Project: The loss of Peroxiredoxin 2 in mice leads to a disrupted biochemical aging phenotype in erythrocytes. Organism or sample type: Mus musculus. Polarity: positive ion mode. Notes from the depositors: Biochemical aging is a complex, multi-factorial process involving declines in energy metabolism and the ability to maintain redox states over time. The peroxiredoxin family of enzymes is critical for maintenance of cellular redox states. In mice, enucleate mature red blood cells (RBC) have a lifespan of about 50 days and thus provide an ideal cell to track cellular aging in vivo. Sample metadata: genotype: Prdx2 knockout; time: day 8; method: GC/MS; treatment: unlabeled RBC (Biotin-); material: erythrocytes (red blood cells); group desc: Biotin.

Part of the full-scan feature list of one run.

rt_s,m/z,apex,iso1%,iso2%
334,146.2,1.6e5,-,-
334,131.0,1.3e5,-,-
334,195.2,1.2e5,-,-
334,117.2,1.2e5,-,-
334,218.5,1.1e5,-,-
334,103.1,9.8e4,-,-
334,175.1,9.6e4,-,-
334,96.0,9.6e4,-,-
334,149.2,9.5e4,-,-
334,157.8,9.1e4,-,-
334,167.4,8.9e4,-,-
334,158.3,7.9e4,-,-
334,192.1,2.3e5,-,-
334,247.2,1.4e5,-,-
334,99.7,1.3e5,-,-
334,75.8,7.2e4,-,-
337,366.9,1.1e5,27,-
337,100.9,7.4e4,-,-
337,188.2,2.4e5,-,-
337,71.2,1.8e5,-,-
337,242.2,1.6e5,-,-
337,195.5,1.4e5,-,-
337,190.1,1.3e5,-,-
337,70.0,1.3e5,-,-
337,382.2,1.2e5,23,-
337,241.7,8.2e4,-,-
337,202.1,7.6e4,-,-
338,186.1,2.9e5,-,-
338,196.4,2.7e5,-,-
338,78.0,2.5e5,-,-
338,76.1,2.0e5,-,-
338,193.1,1.9e5,-,-
338,59.2,1.4e5,-,-
338,189.2,1.2e5,-,-
338,209.1,1.1e5,14,-
338,367.2,1.1e5,27,-
338,194.7,8.9e4,-,-
338,55.2,8.4e4,-,-
338,79.0,8.1e4,-,-
338,257.1,7.6e4,-,-
338,81.2,7.5e4,-,-
338,197.0,3.2e5,-,-
338,100.0,2.9e5,-,-
338,146.3,2.3e5,-,-
338,69.0,1.8e5,-,-
338,190.9,1.3e5,-,-
338,194.1,8.5e4,-,-
338,145.9,1.9e5,-,-
338,243.2,1.8e5,29,-
338,220.9,1.8e5,-,-
338,58.1,1.6e5,-,-
338,59.1,1.6e5,-,-
338,103.9,1.3e5,-,-
338,168.1,1.2e5,-,-
338,262.3,8.8e4,-,-
338,120.0,8.0e4,-,-
338,133.1,2.7e5,-,-
338,177.1,2.1e5,-,-
338,221.2,1.9e5,-,-
338,131.1,1.9e5,-,-
338,266.2,1.6e5,-,-
338,178.1,1.5e5,-,-
338,158.2,1.4e5,-,-
338,117.0,1.1e5,-,-
338,119.1,9.2e4,-,-
338,132.1,8.7e4,-,-
338,224.2,8.1e4,-,-
338,222.1,8.0e4,-,-
338,135.2,7.9e4,10,-
338,116.1,7.7e4,-,-
338,115.1,7.6e4,-,-
339,191.2,2.0e5,-,-
339,150.3,1.0e5,-,-
339,130.7,9.8e4,-,-
339,267.1,7.3e4,-,-
339,65.9,7.3e4,-,-
339,145.4,1.1e5,-,-
339,57.2,7.4e4,-,-
340,96.1,9.8e4,-,-
341,206.1,8.7e4,-,-
341,190.5,7.6e4,-,-
341,206.6,2.0e5,-,-
341,55.4,8.3e4,-,-
341,56.2,2.3e5,-,-
341,171.2,1.2e5,-,-
342,392.1,1.3e5,28,-
342,170.0,7.4e4,-,-
342,99.9,2.5e5,-,-
342,211.2,9.5e4,19,-
342,59.1,9.3e4,-,-
342,193.1,9.1e4,-,-
342,97.2,8.7e4,-,-
342,99.0,7.5e4,-,-
342,98.1,3.3e5,-,-
343,86.2,1.3e5,-,-
344,144.2,3.6e5,-,-
344,145.3,7.6e4,-,-
344,218.3,8.6e4,-,-
344,192.3,9.7e4,-,-
345,130.0,2.3e5,-,-
345,174.2,1.4e5,18,-
345,131.1,8.2e4,-,-
345,202.3,1.3e5,-,-
346,100.2,7.2e4,-,-
346,146.2,1.4e5,-,-
346,198.1,1.2e5,-,-
348,227.0,2.1e5,14,-
348,255.1,1.6e5,-,-
348,243.1,8.4e4,-,-
348,195.3,7.9e4,-,-
348,270.2,7.1e4,-,-
348,281.1,1.8e5,-,-
348,210.1,1.2e5,-,-
348,282.1,8.7e4,-,-
348,283.1,8.3e4,-,-
348,133.0,1.8e5,-,-
349,76.1,1.3e5,-,-
349,254.7,7.9e4,-,-
349,72.1,2.3e5,-,-
349,154.2,2.0e5,-,-
349,58.0,1.1e5,-,-
349,128.0,1.0e5,-,-
349,129.7,1.0e5,-,-
349,84.1,9.1e4,-,-
349,56.1,2.2e5,-,-
349,161.1,1.8e5,-,-
349,327.2,1.7e5,20,12
349,172.0,1.5e5,-,-
349,59.1,1.5e5,-,-
349,145.2,1.5e5,-,-
349,171.0,1.4e5,-,-
349,98.3,1.2e5,-,-
349,252.4,1.1e5,-,-
349,70.0,1.0e5,-,-
349,57.1,1.0e5,-,-
349,130.3,1.0e5,-,-
349,120.0,9.3e4,-,-
349,78.1,8.4e4,-,-
350,172.9,2.6e5,-,-
350,170.0,1.1e5,-,-
350,144.0,7.5e4,-,-
350,190.9,1.4e5,-,-
351,146.1,1.0e5,-,-
351,191.3,9.3e4,-,-
351,281.1,1.3e5,-,-
351,221.2,7.9e4,-,-
353,72.4,2.0e5,-,-
354,146.6,1.7e5,-,-
354,131.2,8.5e4,-,-
356,189.2,7.4e4,-,-
356,146.0,8.5e4,-,-
356,65.5,7.1e4,-,-
356,191.1,8.1e4,-,-
357,133.2,8.9e4,-,-
358,188.2,1.1e5,-,-
358,63.0,7.4e4,-,-
358,125.4,7.2e4,-,-
358,97.1,3.8e5,-,-
358,96.1,3.2e5,-,-
358,83.1,2.8e5,-,-
358,209.0,2.6e5,-,-
358,195.1,2.4e5,8,-
358,152.1,2.0e5,17,-
358,67.2,1.9e5,-,-
358,55.1,1.8e5,-,-
358,57.1,1.7e5,-,-
358,81.1,1.4e5,-,-
358,80.1,1.0e5,-,-
358,53.2,8.8e4,-,-
358,54.1,2.3e5,-,-
358,58.1,2.1e5,-,-
358,113.2,1.3e5,-,-
358,95.2,1.1e5,-,-
358,78.1,1.0e5,-,-
358,126.1,8.3e4,-,-
358,52.1,8.2e4,-,-
358,66.1,8.0e4,-,-
360,206.7,2.7e5,-,-
360,120.0,8.1e4,-,-
360,238.2,1.5e5,-,-
360,126.2,1.2e5,-,-
360,55.1,1.2e5,-,-
360,198.2,1.1e5,-,-
360,78.1,9.7e4,-,-
360,110.3,8.8e4,-,-
360,54.0,8.7e4,-,-
360,187.3,7.8e4,-,-
360,82.1,7.2e4,-,-
361,146.1,3.9e5,-,-
361,72.1,2.6e5,-,-
361,112.1,2.5e5,-,-
361,130.1,1.8e5,-,-
361,99.1,1.3e5,-,-
361,223.2,1.3e5,-,-
361,129.6,1.2e5,-,-
361,172.2,1.0e5,-,-
361,79.1,9.9e4,-,-
361,280.9,9.8e4,-,-
361,52.0,9.4e4,-,-
361,96.2,9.0e4,-,-
361,95.1,8.1e4,-,-
361,66.1,2.6e5,-,-
361,74.1,2.4e5,-,-
361,56.1,2.3e5,-,-
361,190.1,1.4e5,-,-
361,131.1,1.4e5,-,-
361,58.2,1.3e5,-,-
361,188.1,1.2e5,-,-
361,173.1,1.1e5,17,21
361,145.2,1.1e5,-,-
361,132.1,7.6e4,-,-
361,87.1,1.4e5,-,-
361,59.1,1.4e5,-,-
361,132.5,8.3e4,-,-
361,146.0,1.7e5,-,-
361,100.1,9.1e4,-,-
362,191.2,1.7e5,-,-
362,192.2,2.5e5,-,-
362,163.0,1.2e5,-,-
362,193.2,8.5e4,-,-
362,83.2,7.7e4,-,-
363,84.1,2.0e5,-,-
363,236.7,8.3e4,-,-
363,241.1,1.4e5,-,-
363,133.0,9.0e4,-,-
363,85.3,9.5e4,-,-
363,151.1,9.3e4,-,-
364,188.2,7.4e4,-,-
365,237.2,1.5e5,-,-
366,282.1,7.5e4,-,-
366,190.4,7.1e4,-,-
366,191.2,1.1e5,-,-
368,99.2,9.9e4,-,-
368,216.1,9.7e4,-,-
368,68.3,7.3e4,-,-
368,169.7,1.4e5,-,-
368,168.8,9.2e4,-,-
369,128.1,2.5e5,-,-
369,114.3,9.6e4,-,-
369,143.3,9.0e4,-,-
369,115.1,1.5e5,-,-
369,267.1,7.9e4,-,-
369,201.1,1.1e5,-,-
370,174.2,2.1e5,-,-
371,175.2,9.4e4,-,-
372,88.0,9.2e4,-,-
372,200.3,7.4e4,-,-
372,78.1,3.8e5,-,-
372,106.1,2.7e5,-,-
372,203.1,2.7e5,-,-
372,309.8,2.7e5,-,-
372,280.3,2.3e5,-,-
372,114.2,1.8e5,-,-
372,199.3,1.7e5,-,-
372,161.1,1.7e5,-,-
372,252.1,1.6e5,-,-
372,202.1,1.2e5,-,-
372,288.9,1.0e5,-,-
372,108.7,8.9e4,-,-
372,238.5,7.2e4,-,-
372,142.2,7.2e4,-,-
372,107.0,4.0e5,-,-
372,203.8,3.5e5,-,-
372,178.0,3.4e5,-,-
372,79.0,3.2e5,-,-
372,102.1,3.1e5,-,-
372,176.1,3.1e5,-,-
372,291.3,2.9e5,-,-
372,166.0,2.8e5,-,-
372,122.0,2.6e5,-,-
372,150.2,2.5e5,-,-
372,309.0,2.4e5,-,-
372,254.1,2.0e5,-,-
372,318.2,1.9e5,-,-
372,88.2,1.9e5,-,-
372,198.2,1.8e5,-,-
372,287.7,1.8e5,-,-
372,184.2,1.8e5,-,-
372,143.1,1.8e5,-,-
372,66.1,1.7e5,-,-
372,185.0,1.6e5,-,-
372,186.2,1.6e5,-,-
372,160.8,1.6e5,-,-
372,239.1,1.5e5,23,-
372,220.0,1.4e5,-,-
372,306.6,1.4e5,-,-
372,82.2,1.3e5,-,-
372,51.2,1.2e5,-,-
372,53.1,1.2e5,-,-
372,83.1,1.2e5,-,-
372,159.1,1.1e5,-,-
372,278.3,9.4e4,-,-
372,81.4,9.1e4,-,-
372,174.6,8.2e4,-,-
372,95.2,8.2e4,-,-
372,319.1,7.5e4,20,-
372,113.1,3.9e5,-,-
372,289.5,3.9e5,-,-
372,60.1,3.6e5,-,-
372,158.2,3.4e5,-,-
372,268.1,3.0e5,-,-
372,129.9,2.7e5,-,-
372,129.2,2.6e5,-,-
372,164.1,2.6e5,-,-
372,238.2,2.6e5,-,-
372,85.2,2.5e5,-,-
372,287.0,2.3e5,-,-
372,96.1,2.3e5,-,-
372,308.0,2.2e5,-,-
372,84.1,2.1e5,-,-
372,86.1,1.8e5,-,-
372,101.0,1.8e5,-,-
372,187.0,1.6e5,-,-
372,175.1,1.5e5,-,-
372,144.2,1.5e5,-,-
372,124.1,1.5e5,-,-
372,219.3,1.4e5,-,-
372,98.1,1.3e5,-,-
372,67.0,1.3e5,-,-
372,217.4,1.1e5,-,-
372,265.1,1.0e5,-,-
372,266.0,1.0e5,-,-
372,108.0,9.4e4,-,-
372,218.2,8.8e4,-,-
372,307.1,7.6e4,-,-
373,111.1,1.4e5,-,-
373,160.2,1.3e5,-,-
374,68.2,1.6e5,-,-
374,99.1,2.7e5,-,-
374,54.2,1.8e5,-,-
374,125.7,1.8e5,-,-
374,97.3,9.6e4,-,-
374,100.1,3.1e5,-,-
374,171.2,1.4e5,-,-
374,169.3,1.1e5,-,-
375,198.3,8.1e4,-,-
375,197.2,3.1e5,-,-
375,212.3,1.2e5,-,-
377,299.7,1.1e5,-,-
378,126.3,1.1e5,-,-
378,125.8,1.0e5,-,-
378,110.2,9.4e4,-,-
379,86.1,1.6e5,-,-
379,146.2,7.2e4,-,-
379,76.2,8.9e4,-,-
380,58.1,1.4e5,-,-
380,188.3,1.0e5,-,-
380,114.2,9.8e4,-,-
380,150.1,7.6e4,-,-
380,221.1,8.8e4,27,-
381,191.2,9.9e4,-,-
381,209.1,1.1e5,-,-
381,169.0,1.1e5,-,-
381,169.5,7.0e4,-,-
382,56.0,8.7e4,-,-
382,96.0,8.0e4,-,-
382,146.5,7.6e4,-,-
383,71.2,7.0e4,-,-
383,177.1,8.1e4,-,-
383,158.1,2.0e5,-,-
384,58.1,3.5e5,-,-
384,85.2,9.5e4,-,-
384,86.1,2.6e5,-,-
384,169.6,7.8e4,-,-
385,168.1,7.9e4,-,-
385,110.1,3.6e5,-,-
385,294.2,3.3e5,26,-
385,266.1,2.2e5,-,-
385,151.1,1.7e5,-,-
385,170.1,1.7e5,7,-
385,155.1,1.6e5,-,-
385,225.1,1.5e5,23,-
385,54.1,1.5e5,-,-
385,122.7,1.1e5,-,-
385,314.9,9.3e4,-,-
385,76.0,9.2e4,-,-
385,189.2,7.8e4,-,-
385,267.1,7.7e4,-,-
385,163.0,7.5e4,-,-
385,108.2,7.4e4,-,-
385,81.0,7.3e4,-,-
385,171.2,7.1e4,-,-
385,196.2,7.0e4,-,-
385,132.2,7.0e4,-,-
385,109.2,1.8e5,-,-
385,133.1,1.1e5,-,-
385,111.0,9.7e4,-,-
385,146.0,9.5e4,-,-
385,82.2,8.8e4,-,-
385,81.2,8.6e4,-,-
385,205.2,8.3e4,-,-
385,178.1,8.0e4,-,-
385,221.2,8.0e4,-,-
385,80.0,7.6e4,-,-
385,341.2,1.3e5,-,-
385,96.8,7.0e4,-,-
386,340.9,1.3e5,-,-
386,140.9,1.9e5,-,-
386,140.0,1.5e5,-,-
386,141.3,2.8e5,-,-
